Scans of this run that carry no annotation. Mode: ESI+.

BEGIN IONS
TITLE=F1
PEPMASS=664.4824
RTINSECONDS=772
447.292 100
175.130 78
551.323 73
389.252 69
563.379 64
233.180 64
186.122 60
661.522 59
379.259 53
380.244 51
365.130 50
351.225 46
505.329 41
291.213 39
END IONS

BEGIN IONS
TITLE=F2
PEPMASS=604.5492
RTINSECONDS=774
255.231 100
256.232 23
283.260 15
365.141 11
284.269 10
257.231 6
344.924 6
295.198 6
261.148 4
255.298 4
195.119 4
200.945 4
226.951 4
297.272 4
END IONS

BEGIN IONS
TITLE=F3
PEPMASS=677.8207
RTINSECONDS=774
365.134 100
337.104 52
663.450 17
366.140 16
338.108 10
664.461 8
607.385 8
367.143 6
226.952 6
551.320 5
175.131 5
675.554 4
675.516 4
137.105 4
END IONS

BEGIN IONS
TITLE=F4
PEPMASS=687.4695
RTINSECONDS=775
685.434 100
687.468 71
447.293 47
679.455 39
621.416 35
438.285 34
389.249 33
175.134 32
409.266 26
563.376 24
467.306 24
215.144 23
273.187 22
505.331 21
END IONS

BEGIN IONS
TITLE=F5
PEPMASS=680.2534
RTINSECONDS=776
365.134 100
337.104 41
366.136 34
621.417 17
563.375 17
447.291 17
607.389 16
505.334 15
175.132 14
551.331 14
233.175 13
389.249 10
338.103 10
115.075 9
END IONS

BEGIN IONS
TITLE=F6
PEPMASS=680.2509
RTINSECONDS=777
365.135 100
337.104 45
366.137 35
175.131 26
563.376 19
447.295 19
621.416 18
233.173 18
505.329 14
389.248 13
551.332 13
495.264 12
607.387 12
117.091 10
END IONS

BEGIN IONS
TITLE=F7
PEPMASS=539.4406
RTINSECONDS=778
227.141 100
539.439 56
228.146 19
184.894 14
282.270 13
513.341 11
161.053 9
190.021 9
309.351 9
200.948 8
188.139 8
221.141 8
187.184 8
337.108 8
END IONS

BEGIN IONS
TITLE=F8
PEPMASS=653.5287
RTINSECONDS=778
337.102 100
653.530 31
338.105 20
651.553 13
307.256 5
339.107 5
277.179 5
371.258 4
183.103 3
213.114 3
END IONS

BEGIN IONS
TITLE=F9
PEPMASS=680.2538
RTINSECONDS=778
365.134 100
337.103 45
175.131 31
621.417 23
366.137 23
233.173 22
447.288 17
291.216 16
505.334 16
117.090 14
389.250 13
563.371 12
338.106 10
551.330 9
END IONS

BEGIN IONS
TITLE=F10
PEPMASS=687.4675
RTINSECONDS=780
687.468 100
447.294 75
389.249 74
438.286 47
505.333 47
621.413 46
679.458 44
233.176 43
175.130 43
563.372 38
496.329 36
467.305 33
157.121 33
685.441 29
END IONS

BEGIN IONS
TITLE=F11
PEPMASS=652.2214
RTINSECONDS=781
337.103 100
338.106 22
255.234 5
339.118 3
END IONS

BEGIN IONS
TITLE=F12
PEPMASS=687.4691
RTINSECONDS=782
447.291 100
687.471 100
505.333 89
679.456 69
409.265 59
233.173 59
389.251 56
438.287 51
175.131 51
621.417 50
186.124 46
157.122 43
117.090 43
467.306 41
END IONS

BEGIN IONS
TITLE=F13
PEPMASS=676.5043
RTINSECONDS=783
365.136 100
337.104 63
366.137 18
673.535 16
233.174 12
674.542 11
175.132 8
361.236 7
115.077 7
215.145 6
389.249 6
505.336 5
117.090 5
563.367 5
END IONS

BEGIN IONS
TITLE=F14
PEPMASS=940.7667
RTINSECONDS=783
283.262 100
940.762 44
284.265 25
226.949 11
937.738 10
271.262 9
371.309 9
177.126 8
271.342 8
294.134 7
430.911 7
113.155 7
225.246 7
143.105 7
END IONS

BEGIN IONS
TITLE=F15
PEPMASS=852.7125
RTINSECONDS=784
283.261 100
852.703 33
567.436 20
849.697 17
850.703 14
226.949 12
720.602 11
157.097 10
447.313 9
338.092 7
181.206 7
191.103 7
219.208 7
127.153 7
END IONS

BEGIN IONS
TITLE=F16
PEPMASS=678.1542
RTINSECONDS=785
365.133 100
337.103 53
233.171 22
366.136 22
175.132 16
117.091 10
338.107 10
157.119 6
407.294 6
291.213 6
447.301 5
115.072 4
563.377 4
505.332 4
END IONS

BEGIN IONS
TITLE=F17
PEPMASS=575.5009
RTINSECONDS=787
575.501 100
337.102 60
365.136 38
261.111 27
554.868 13
366.139 11
227.962 11
262.111 11
573.492 10
339.096 10
338.114 10
299.209 9
409.261 9
115.082 8
END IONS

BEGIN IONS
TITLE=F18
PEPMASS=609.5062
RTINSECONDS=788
609.502 100
607.526 34
607.481 18
283.258 9
296.207 9
295.165 8
400.259 8
135.119 8
337.104 8
216.918 8
256.234 7
496.325 7
158.962 7
539.338 7
END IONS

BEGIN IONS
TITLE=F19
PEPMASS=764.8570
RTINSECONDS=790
764.859 100
679.451 44
233.175 44
438.285 42
175.129 40
244.162 36
117.093 35
467.309 35
447.292 34
505.326 34
621.415 33
563.372 31
226.950 29
157.128 26
END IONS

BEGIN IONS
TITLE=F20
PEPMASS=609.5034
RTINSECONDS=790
609.504 100
607.481 19
607.911 12
267.160 12
255.228 11
365.140 11
124.092 8
307.269 7
109.067 7
117.083 6
266.850 6
351.723 6
209.075 6
496.476 6
END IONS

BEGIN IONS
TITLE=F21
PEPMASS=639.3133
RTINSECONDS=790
325.198 100
337.103 58
326.200 24
338.103 19
327.192 12
622.613 12
158.963 11
637.674 11
636.532 10
178.100 10
577.834 9
226.958 9
213.050 9
376.186 9
END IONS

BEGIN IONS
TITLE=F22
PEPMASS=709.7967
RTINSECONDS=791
365.135 100
366.142 52
687.807 42
687.474 38
687.144 36
686.798 33
216.924 14
184.074 9
218.920 8
415.938 8
706.572 8
640.923 8
267.154 7
125.938 6
END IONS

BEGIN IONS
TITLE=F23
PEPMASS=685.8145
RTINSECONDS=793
175.131 100
233.174 94
186.122 91
117.090 85
505.331 75
447.295 72
679.460 71
157.121 59
621.409 57
389.250 49
563.372 48
291.214 48
622.424 43
680.467 39
END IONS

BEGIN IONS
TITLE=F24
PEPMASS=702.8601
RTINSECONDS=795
226.950 100
362.925 24
184.071 19
90.978 14
339.288 13
430.917 12
158.962 11
365.131 8
307.264 6
294.935 5
325.272 4
352.889 4
306.276 4
338.281 4
END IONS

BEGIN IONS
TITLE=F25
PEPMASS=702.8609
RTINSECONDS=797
226.952 100
184.074 41
365.135 29
362.916 11
339.285 9
90.975 5
95.083 5
386.274 5
243.924 5
360.132 5
298.971 5
376.829 5
312.252 5
293.055 4
END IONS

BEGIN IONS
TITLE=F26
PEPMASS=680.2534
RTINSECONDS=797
365.133 100
337.103 47
366.139 23
338.103 11
367.138 5
233.172 4
291.213 4
157.122 4
END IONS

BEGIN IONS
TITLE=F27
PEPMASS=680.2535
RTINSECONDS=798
365.134 100
337.103 49
366.137 28
338.108 9
END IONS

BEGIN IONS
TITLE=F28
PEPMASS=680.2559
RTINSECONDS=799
365.134 100
337.103 38
366.138 25
338.104 9
367.138 4
END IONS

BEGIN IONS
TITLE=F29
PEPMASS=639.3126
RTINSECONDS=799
325.196 100
337.103 94
326.202 18
338.109 12
365.128 11
160.909 6
295.156 5
583.800 5
354.833 5
471.252 4
269.079 4
220.934 4
204.957 4
147.005 4
END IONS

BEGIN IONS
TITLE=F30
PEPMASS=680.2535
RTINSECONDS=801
365.135 100
337.104 37
366.138 23
338.108 11
117.090 4
END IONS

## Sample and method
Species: Homo sapiens
MS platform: maXis
Study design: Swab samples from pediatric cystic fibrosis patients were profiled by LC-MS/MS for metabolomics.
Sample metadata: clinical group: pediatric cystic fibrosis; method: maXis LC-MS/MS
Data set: Pediatric CF samples
Accession: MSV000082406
